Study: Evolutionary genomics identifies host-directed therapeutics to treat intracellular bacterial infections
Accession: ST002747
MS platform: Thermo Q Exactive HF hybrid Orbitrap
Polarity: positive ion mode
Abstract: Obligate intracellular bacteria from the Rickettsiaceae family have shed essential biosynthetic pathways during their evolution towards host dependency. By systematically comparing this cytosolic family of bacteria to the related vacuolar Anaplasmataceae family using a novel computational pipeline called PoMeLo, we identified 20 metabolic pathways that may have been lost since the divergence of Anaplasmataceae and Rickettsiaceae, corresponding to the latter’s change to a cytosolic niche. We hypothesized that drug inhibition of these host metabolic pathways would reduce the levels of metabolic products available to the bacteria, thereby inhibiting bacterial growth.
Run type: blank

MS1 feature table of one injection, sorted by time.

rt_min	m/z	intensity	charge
1.23	190.1071	1.9e5	-
1.24	480.3347	1.0e6	2
1.24	270.0785	3.6e5	-
1.24	518.2126	3.2e5	-
1.24	146.1175	2.9e5	-
1.24	138.0913	2.2e5	-
1.24	272.2219	1.1e6	-
1.24	341.9235	1.1e6	-
1.24	639.3972	8.1e5	-
1.24	477.1864	6.4e5	-
1.24	90.0084	5.1e5	-
1.24	112.5197	4.4e5	-
1.24	214.1012	4.1e5	-
1.24	434.8213	4.0e5	-
1.24	324.2014	3.2e5	-
1.24	623.1158	2.7e5	-
1.24	336.9077	2.7e5	-
1.24	230.0844	2.1e5	-
1.25	504.3195	1.5e6	-
1.25	502.3475	1.1e6	2
1.25	298.2221	1.0e6	-
1.25	298.1857	6.4e5	-
1.25	609.1008	6.2e5	-
1.25	313.9285	4.4e5	-
1.25	182.9416	3.6e5	-
1.25	199.1441	2.9e5	-
1.25	230.0049	2.9e5	-
1.25	200.9721	2.5e5	-
1.25	382.2793	2.5e5	-
1.25	579.7489	2.0e5	-
1.25	86.0600	1.9e5	-
1.25	125.1073	1.6e5	-
1.25	463.1709	1.3e6	1
1.25	182.9761	1.2e6	-
1.25	202.1799	1.2e6	-
1.25	281.1957	9.6e5	-
1.25	504.1975	5.3e5	-
1.25	224.2007	3.5e5	-
1.25	166.0862	3.0e5	-
1.25	169.1222	2.6e5	-
1.25	224.9881	2.5e5	-
1.25	153.9932	2.3e5	-
1.26	282.1909	1.0e6	-
1.26	275.9815	6.6e5	-
1.26	661.4103	5.0e5	2
1.26	183.0012	3.5e5	-
1.26	169.0857	2.3e5	-
1.26	183.6830	2.1e5	-
1.27	258.2062	6.1e5	-
1.27	235.1537	3.6e5	-
1.27	408.7872	3.5e5	-
1.27	90.0550	2.9e5	-
1.27	340.2478	2.7e5	-
1.27	336.2014	2.5e5	-
1.28	595.0850	6.3e5	-
1.28	456.8542	6.2e5	-
1.28	110.5184	5.8e5	-
1.28	201.1486	3.2e5	-
1.28	207.1590	2.9e5	-
1.28	252.1803	2.8e5	-
1.28	155.1065	2.4e5	-
1.28	129.0910	2.3e5	-
1.28	212.0003	7.7e5	-
1.28	203.1641	7.1e5	-
1.28	524.3608	7.0e5	2
1.28	253.0267	6.4e5	-
1.28	357.9302	6.2e5	-
1.28	185.1535	5.5e5	-
1.28	144.9756	4.9e5	-
1.28	241.1795	4.3e5	-
1.28	259.1903	3.3e5	-
1.28	114.0661	2.3e5	-
1.29	587.3662	1.6e6	2
1.29	186.1124	5.1e5	-
1.29	111.0804	1.9e5	-
1.29	342.2483	1.6e5	-
1.29	189.9818	1.4e5	-
1.30	88.9321	1.8e5	-
1.30	291.9988	1.6e6	-
1.30	592.3723	1.5e6	1
1.30	293.9993	1.1e6	-
1.30	339.1364	1.1e6	-
1.30	252.9727	1.1e6	-
1.30	136.0215	1.0e6	-
1.30	386.8738	9.4e5	-
1.30	326.2324	8.9e5	-
1.30	240.1804	7.4e5	-
1.30	512.4151	7.3e5	-
1.30	394.9071	7.3e5	-
1.30	314.2172	7.2e5	-
1.30	216.0476	5.3e5	-
1.30	388.8718	5.3e5	-
1.30	473.8111	5.0e5	-
1.30	400.8986	4.4e5	-
1.30	454.8604	3.6e5	-
1.30	245.1746	3.4e5	-
1.30	382.2432	2.8e5	-
1.30	163.1481	2.7e5	-
1.30	501.8059	2.7e5	-
1.30	180.9942	2.0e5	-
1.30	173.9564	1.9e5	-
1.30	199.1329	1.8e5	-
1.30	114.0165	1.7e5	-
1.30	106.0862	1.5e5	-
1.31	179.1277	1.2e6	-
1.31	289.2483	1.1e6	-
1.31	183.9849	1.1e6	-
1.31	490.1819	9.2e5	-
1.31	139.9986	7.5e5	-
1.31	546.3740	6.6e5	2
1.31	200.1279	5.5e5	-
1.31	144.1018	5.1e5	-
1.31	209.1536	5.0e5	-
1.31	450.1582	4.7e5	-
1.31	170.1540	4.4e5	-
1.31	61.0467	4.1e5	-
1.31	208.1695	3.9e5	-
1.31	227.1641	3.6e5	-
1.31	61.0476	3.2e5	-
1.31	183.0005	3.1e5	-
1.31	204.1592	3.0e5	-
1.31	81.0699	2.8e5	-
1.31	158.1538	2.5e5	-
1.31	461.1320	2.1e5	-
1.31	537.5349	1.6e5	-
1.31	314.1461	1.4e5	-
1.32	636.3984	1.5e6	-
1.32	187.1327	1.5e6	-
1.32	435.1398	1.0e6	-
1.32	476.1663	6.4e5	-
1.32	196.1550	4.0e5	-
1.32	180.9945	2.0e5	-
1.32	343.9236	1.9e5	-
1.32	353.2795	2.2e5	-
1.32	228.0686	1.8e5	-
1.33	267.9963	1.4e6	-
1.33	269.9943	7.0e5	-
1.33	312.2167	4.3e5	-
1.33	305.9991	4.2e5	-
1.33	568.3870	4.0e5	2
1.33	298.1858	3.5e5	-
1.33	393.0079	3.3e5	-
1.33	190.9669	2.9e5	-
1.33	368.2273	2.5e5	-
1.33	94.0651	2.5e5	-
1.33	399.7919	2.2e5	-
1.33	164.1362	1.5e5	-
1.34	391.0104	1.1e6	-
1.34	631.3923	1.0e6	2
1.34	358.2433	2.7e5	-
1.34	117.1022	2.2e5	-
1.34	384.8084	1.9e5	-
1.34	71.9720	1.5e5	-
1.34	645.4655	1.3e6	2
1.34	681.4944	1.1e6	2
1.34	395.2510	7.4e5	2
1.34	214.1015	4.7e5	-
1.34	495.7198	2.5e5	-
1.34	112.5194	2.2e5	-
1.34	139.9846	1.8e5	-
1.35	667.4789	9.9e5	2
1.35	703.5067	8.4e5	2
1.35	653.4054	8.2e5	2
1.36	162.0760	1.3e6	-
1.36	284.2065	1.2e6	-
1.36	417.2641	1.2e6	-
1.36	267.1799	1.0e6	-
1.36	689.4915	9.0e5	2
1.36	725.5202	8.2e5	2
1.36	172.0968	5.2e5	-
1.36	144.9754	3.7e5	-
1.36	141.9521	3.5e5	-
1.36	439.2773	1.3e6	-
1.36	711.5047	8.3e5	2
1.36	675.4181	6.6e5	-
1.36	233.1745	6.3e5	-
1.36	221.1382	3.4e5	-
1.36	206.1021	3.1e5	-
1.36	143.1179	1.5e5	-
1.37	135.1168	1.4e6	-
1.37	213.1481	8.1e5	-
1.37	231.1589	6.5e5	-
1.37	623.3868	6.0e5	-
1.37	328.2329	4.5e5	-
1.37	115.0753	4.1e5	-
1.37	91.0542	3.5e5	-
1.38	226.1647	1.5e6	-
1.38	165.1120	1.4e6	-
1.38	153.1274	1.3e6	-
1.38	270.1544	1.1e6	-
1.38	202.1436	9.9e5	-
1.38	232.1905	9.9e5	-
1.38	314.1808	9.6e5	-
1.38	167.1066	8.6e5	-
1.38	143.1066	8.2e5	-
1.38	174.1123	8.1e5	-
1.38	185.1170	7.9e5	-
1.38	95.0855	7.7e5	-
1.38	123.0804	7.0e5	-
1.38	97.0648	6.7e5	-
1.38	304.8914	5.8e5	-
1.38	101.0597	5.7e5	-
1.38	107.0855	5.6e5	-
1.38	109.1012	5.5e5	-
1.38	183.1015	5.4e5	-
1.38	153.0909	5.4e5	-
1.38	155.1066	4.7e5	-
1.38	173.1535	4.6e5	-
1.38	254.1595	3.5e5	-
1.38	111.0804	2.8e5	-
1.38	234.1335	2.5e5	-
1.38	298.3466	1.4e6	-
1.38	190.1259	1.2e6	-
1.38	97.0396	9.9e5	-
1.38	312.2015	8.2e5	-
1.38	325.3575	7.3e5	-
1.38	409.4513	7.2e5	-
1.38	236.0240	6.9e5	-
1.38	358.2069	4.5e5	-
1.38	86.0600	4.1e5	-
1.38	128.1069	4.1e5	-
1.38	162.1124	4.0e5	-
1.38	231.1704	3.4e5	-
1.38	88.0505	3.3e5	-
1.38	202.1226	2.4e5	-
1.39	340.3934	1.1e6	-
1.39	312.3622	8.1e5	-
1.39	271.0771	7.9e5	-
1.39	107.0702	6.1e5	-
1.39	301.0664	5.8e5	-
1.39	165.0958	5.6e5	-
1.39	214.0774	5.5e5	-
1.39	378.0608	5.4e5	-
1.39	297.3261	5.2e5	-
1.39	172.1153	5.0e5	-
1.39	426.4304	4.2e5	-
1.39	77.0390	4.2e5	-
1.40	312.1036	1.5e6	-
1.40	98.0136	1.5e6	-
1.40	374.0649	1.4e6	-
1.40	327.2013	1.3e6	-
1.40	478.9689	1.3e6	-
1.40	398.3988	1.0e6	1
1.40	376.0655	8.6e5	-
1.40	235.0262	8.1e5	-
1.40	480.9689	7.6e5	-
1.40	310.1031	7.3e5	-
1.40	342.0930	6.5e5	-
1.40	90.0082	5.9e5	-
1.40	314.0991	5.5e5	-
1.40	335.0384	5.4e5	-
1.40	306.9014	5.4e5	-
1.40	109.5239	4.8e5	-
1.40	64.0428	4.8e5	-
1.40	466.7230	4.4e5	-
1.40	286.3101	4.3e5	-
1.40	114.1277	3.5e5	-
1.40	138.9983	3.4e5	-
1.40	363.8007	3.2e5	-
1.40	555.8782	3.1e5	-
1.40	314.8495	3.0e5	-
1.40	476.8458	2.9e5	-
1.40	199.0004	2.3e5	-
1.40	557.7499	1.8e5	-
1.40	464.7221	1.4e6	-
1.40	366.7977	1.1e6	-
1.40	608.3844	9.4e5	1
1.40	214.2527	8.4e5	-
1.40	99.0121	8.1e5	-
1.40	116.1433	5.7e5	-
1.40	108.0807	5.5e5	-
1.40	264.8728	5.3e5	-
1.40	368.7935	4.8e5	-
1.40	411.8190	4.6e5	-
1.40	137.9983	4.3e5	-
1.40	760.5828	4.0e5	-
1.40	462.7265	4.0e5	-
1.40	304.9019	3.9e5	-
1.40	316.7969	3.6e5	-
1.40	434.8206	3.4e5	-
1.40	404.8277	3.3e5	-
1.40	384.8084	3.3e5	-
1.40	555.7522	2.9e5	-
1.40	201.8652	2.8e5	-
1.40	147.9518	2.6e5	-
1.41	286.8914	1.3e6	-
1.41	183.9849	1.3e6	-
1.41	379.2483	1.1e6	-
1.41	364.7971	1.1e6	-
1.41	318.7917	1.1e6	-
1.41	314.3051	9.3e5	-
1.41	149.0788	9.1e5	-
1.41	357.2353	8.0e5	-
1.41	652.4103	6.1e5	-
1.41	623.6838	5.0e5	-
1.41	423.2744	5.0e5	-
1.41	228.2320	4.5e5	-
1.41	753.6114	4.4e5	-
1.41	732.5529	4.1e5	-
1.41	553.7544	3.9e5	-
1.41	286.2737	3.9e5	-
1.41	183.0306	3.9e5	-
1.41	299.9124	3.7e5	-
1.41	196.5493	3.1e5	-
1.41	509.7451	2.9e5	-
1.41	653.6791	2.9e5	-
1.41	362.8021	2.5e5	-
1.41	82.2288	2.4e5	-
1.41	392.7923	2.4e5	-
1.41	158.9856	2.0e5	-
1.41	270.3153	1.5e6	1
1.41	503.7531	6.1e5	-
1.41	112.9667	4.7e5	-
1.41	89.0709	4.5e5	-
1.41	582.6573	4.5e5	-
1.41	369.3835	3.6e5	-
1.41	504.7523	3.5e5	-
1.41	131.5334	3.1e5	-
1.42	214.1010	5.3e5	-
1.42	216.0949	4.5e5	-
1.43	219.1742	2.5e5	-
1.43	336.8022	1.3e6	-
1.43	61.0398	1.1e6	-
1.43	88.1121	9.2e5	-
1.43	357.8230	9.1e5	-
1.43	184.9890	7.2e5	-
1.43	200.2370	4.3e5	-
1.43	328.8919	3.5e5	-
1.43	225.0147	3.3e5	-
1.43	230.1030	3.3e5	-
1.43	110.0242	3.3e5	-
1.43	141.9519	3.1e5	-
1.43	625.6834	2.7e5	-
1.43	127.1117	2.7e5	-
1.43	356.7665	2.1e5	-
1.43	321.8860	2.0e5	-
1.43	318.2999	2.0e5	-
1.43	111.0916	1.8e5	-
1.43	213.0328	1.7e5	-
1.43	375.8335	1.5e5	-
1.44	400.8448	1.2e6	-
1.44	180.0217	9.5e5	-
1.44	409.8196	9.3e5	-
1.44	170.9849	9.2e5	-
1.44	395.7951	8.7e5	-
1.44	130.0862	8.2e5	-
1.44	300.9202	5.9e5	-
1.44	354.9317	5.8e5	-
1.44	199.9751	5.1e5	-
1.44	397.7939	5.0e5	-
1.44	406.8265	4.9e5	-
1.44	200.1451	4.8e5	-
1.44	274.2737	4.5e5	-
1.44	304.9160	4.0e5	-
1.44	313.9285	3.8e5	-
1.44	408.8249	2.9e5	-
1.44	183.0002	2.9e5	-
1.44	96.9613	2.9e5	-
1.44	358.3675	1.8e5	-
1.44	334.8070	1.8e5	-
1.44	365.7996	1.7e5	-
1.44	117.0658	1.6e5	-
1.44	117.0278	1.6e5	-
1.44	214.0303	1.6e5	-
1.44	216.0918	1.4e5	-
1.45	302.9210	5.8e5	-
1.45	138.0913	5.4e5	-
1.45	79.0212	5.1e5	-
1.45	182.9407	3.8e5	-
1.45	183.0044	2.5e5	-
1.45	127.9676	2.1e5	-
1.45	146.9836	1.7e5	-
1.45	115.9793	1.7e5	-
1.45	142.9836	1.6e5	-
1.45	377.8289	6.9e5	-
1.45	495.7200	4.6e5	-
1.45	192.1381	3.4e5	-
1.45	357.8763	2.3e5	-
1.45	399.7917	2.3e5	-
1.45	259.8939	2.1e5	-
1.45	432.8358	2.0e5	-
1.45	182.1902	2.0e5	-
1.45	242.2841	1.9e5	-
1.45	325.9232	1.8e5	-
1.45	142.0862	1.8e5	-
1.45	425.7881	1.7e5	-
1.45	179.9853	1.4e5	-
1.46	201.9910	3.1e5	-
1.46	272.9022	1.2e5	-
1.47	204.9913	1.5e5	-
1.47	300.8970	2.4e5	-
1.47	131.9617	1.5e5	-
1.47	159.0303	1.2e5	-
1.48	183.0306	3.4e5	-
1.48	342.9246	1.8e5	-
1.48	237.1693	1.2e5	-
1.48	124.0393	1.1e5	-
1.49	121.9661	6.8e5	-
1.49	144.9887	3.0e5	-
1.49	89.9399	1.5e5	-
